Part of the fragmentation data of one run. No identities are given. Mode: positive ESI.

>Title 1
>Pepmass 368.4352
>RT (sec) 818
m/z        norm. int.
196.1089   145
324.3238   999
325.3351   320

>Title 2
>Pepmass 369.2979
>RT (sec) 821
m/z        norm. int.
184.1777   137
196.1094   125
206.9876   100
283.2651   118
324.3228   999
325.3243   252
326.3560   104
352.2103   139
369.2995   259

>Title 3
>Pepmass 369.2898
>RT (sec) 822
m/z        norm. int.
163.1078   77
213.1384   88
225.0842   81
243.2638   115
283.2545   184
324.3257   999
325.3301   99
356.0739   93

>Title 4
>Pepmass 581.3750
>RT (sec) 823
m/z        norm. int.
155.0898   522
156.0861   522
171.0599   999
243.1244   734
395.2375   566
579.3378   601

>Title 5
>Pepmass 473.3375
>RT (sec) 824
m/z        norm. int.
172.1153   321
173.1184   50
174.1112   16
286.0332   20
288.0289   7
471.1078   9
471.1440   9
471.3167   15
471.3707   22
473.3435   999

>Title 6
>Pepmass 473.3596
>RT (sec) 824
m/z        norm. int.
172.1149   999
173.1183   119
174.1102   42
269.0386   30
284.0169   24
286.0359   27
302.0467   25
471.1053   36
471.3455   62

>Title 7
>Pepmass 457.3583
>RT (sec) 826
m/z        norm. int.
197.0777   654
316.2254   716
320.2474   913
329.0926   654
330.1134   654
343.1640   703
393.2328   999
455.1951   703
455.3457   963

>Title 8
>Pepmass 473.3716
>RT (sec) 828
m/z        norm. int.
172.1159   999
173.1180   115
174.1119   57
175.1127   27
286.0337   25
288.0383   27
471.1020   26
471.3559   69

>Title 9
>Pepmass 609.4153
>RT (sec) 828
m/z        norm. int.
255.1549   81
283.2726   79
293.1366   75
499.9553   110
563.4012   72
606.4213   383
606.4634   251
607.4338   247
609.4125   999

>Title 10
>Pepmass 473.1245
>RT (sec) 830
m/z        norm. int.
172.1156   999
173.1193   143
174.1109   58
286.0368   26
288.0263   27
471.1050   34
471.1331   29
471.2930   20
471.3664   55

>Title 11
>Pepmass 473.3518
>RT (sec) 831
m/z        norm. int.
172.1161   302
173.1208   38
174.1121   18
196.0931   12
204.1065   7
206.9927   8
286.0455   7
287.0340   8
288.0448   8
302.0403   10
336.2550   9
374.3129   8
471.1023   8
471.3625   28
473.3451   999

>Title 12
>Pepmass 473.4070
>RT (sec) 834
m/z        norm. int.
172.1156   999
173.1186   210
174.1175   64
196.0973   26
268.0121   25
286.0273   27
288.0296   23
471.0993   63
471.1478   34
471.2368   23
471.3247   58
471.3768   97

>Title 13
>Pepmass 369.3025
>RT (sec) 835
m/z        norm. int.
232.1034   57
280.2957   48
283.2714   106
324.3249   999
325.3329   124

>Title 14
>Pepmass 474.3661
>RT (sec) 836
m/z        norm. int.
159.0786   34
172.1159   999
173.1186   301
174.1103   139
286.0546   29
288.0355   60
472.3152   35

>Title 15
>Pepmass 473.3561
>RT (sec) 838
m/z        norm. int.
172.1155   999
173.1201   157
174.1111   98
197.0796   22
286.0268   25
288.0283   31
302.9215   21
471.1260   32
471.3229   39
471.3707   153

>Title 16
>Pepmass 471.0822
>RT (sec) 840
m/z        norm. int.
172.1155   999
173.1205   103
174.1135   23
286.0362   44
469.3814   91

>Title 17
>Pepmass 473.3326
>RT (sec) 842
m/z        norm. int.
152.0791   26
172.1164   999
173.1188   222
174.1138   139
208.0809   27
217.1057   23
224.0853   26
268.0184   27
272.0333   23
284.0295   29
286.0426   53
288.0326   28
321.2710   24
330.9841   28
336.2619   36
382.9453   28
391.1286   30
391.9664   26
471.1101   61
471.3577   147
471.4422   27

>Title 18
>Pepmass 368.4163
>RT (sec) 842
m/z        norm. int.
158.1064   79
214.2063   63
217.0455   62
241.0866   80
306.1359   57
323.3181   62
324.3228   999
325.3278   189
325.3736   89
366.2170   60

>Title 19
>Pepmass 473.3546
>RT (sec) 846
m/z        norm. int.
172.1140   999
173.1167   113
174.1135   26
177.9780   23
286.0316   67
288.0302   47
300.0442   22
413.2038   20
430.2999   23
466.8716   22
471.3606   100

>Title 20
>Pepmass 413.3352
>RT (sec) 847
m/z        norm. int.
412.3554   26
412.3850   31
413.3246   999

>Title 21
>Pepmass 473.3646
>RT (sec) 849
m/z        norm. int.
158.9586   28
166.0215   21
168.9172   32
168.9380   31
170.0923   33
172.1160   999
172.9727   28
173.1172   228
174.1158   49
190.0189   25
204.0833   35
206.0966   31
208.1037   24
209.9964   29
220.1622   33
232.0869   23
259.0579   26
269.0242   42
286.0268   40
289.0449   25
300.0540   37
302.0520   22
302.2545   28
319.2312   23
337.2564   21
338.2777   30
369.3080   23
412.3534   30
432.1905   28
469.1082   23
470.3790   34
471.1237   49
471.3723   196

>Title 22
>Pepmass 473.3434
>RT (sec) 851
m/z        norm. int.
172.1154   217
173.1201   46
174.1123   26
268.0243   6
471.0962   8
471.3614   18
473.3454   999

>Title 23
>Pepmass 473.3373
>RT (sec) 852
m/z        norm. int.
153.9462   6
172.1157   279
173.1184   32
174.1140   20
286.0309   9
288.0343   6
471.0885   6
471.1154   8
471.3618   28
473.3430   999

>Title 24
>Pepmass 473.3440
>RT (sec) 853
m/z        norm. int.
170.1082   9
172.1158   317
173.1185   47
174.1132   19
208.0732   9
270.0375   7
286.0366   12
287.0266   8
288.0359   10
471.1054   14
471.3551   17
473.3449   999

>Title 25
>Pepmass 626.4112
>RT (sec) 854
m/z        norm. int.
155.0650   999
389.2527   753
561.3905   891
624.2944   738
624.8859   937

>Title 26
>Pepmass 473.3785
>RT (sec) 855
m/z        norm. int.
172.1162   999
173.1178   149
174.1098   85
286.0328   39
471.1133   61
471.3589   88

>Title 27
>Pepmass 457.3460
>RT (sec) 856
m/z        norm. int.
273.1378   12
283.2658   22
320.2687   19
331.1159   20
455.2350   11
455.3200   21
455.3651   23
457.3481   999

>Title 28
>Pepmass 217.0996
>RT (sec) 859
m/z        norm. int.
209.9559   44
215.1282   180
215.1674   34
215.2578   59
217.1016   999

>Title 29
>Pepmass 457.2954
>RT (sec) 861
m/z        norm. int.
148.1160   284
200.2188   218
227.1644   218
229.0674   205
239.1205   227
301.1765   249
313.1542   497
411.3285   236
414.2508   240
441.2174   279
455.1908   279
455.3314   999

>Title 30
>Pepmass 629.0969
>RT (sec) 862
m/z        norm. int.
255.1536   92
302.9109   65
561.4062   73
625.4010   68
626.3912   840
627.4023   472
629.0909   999

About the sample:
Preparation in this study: Culture on 10% cheese curd agar 3 days, acetonitrile extraction with sonication 1 h, dried, redissolved in methanol; UPLC C18, water/ACN 0.1% formic acid gradient 10-100% B; Bruker compact or Impact II qTOF.
Method: Bruker compact qTOF, 90% methanol
Extract: acetonitrile
Run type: medium control
Medium: 10% cheese curd agar
Study: 20200311 Pseudomonas psychrophila sp JB418 MS2
Tags: Pseudomonas psychrophila
Accession: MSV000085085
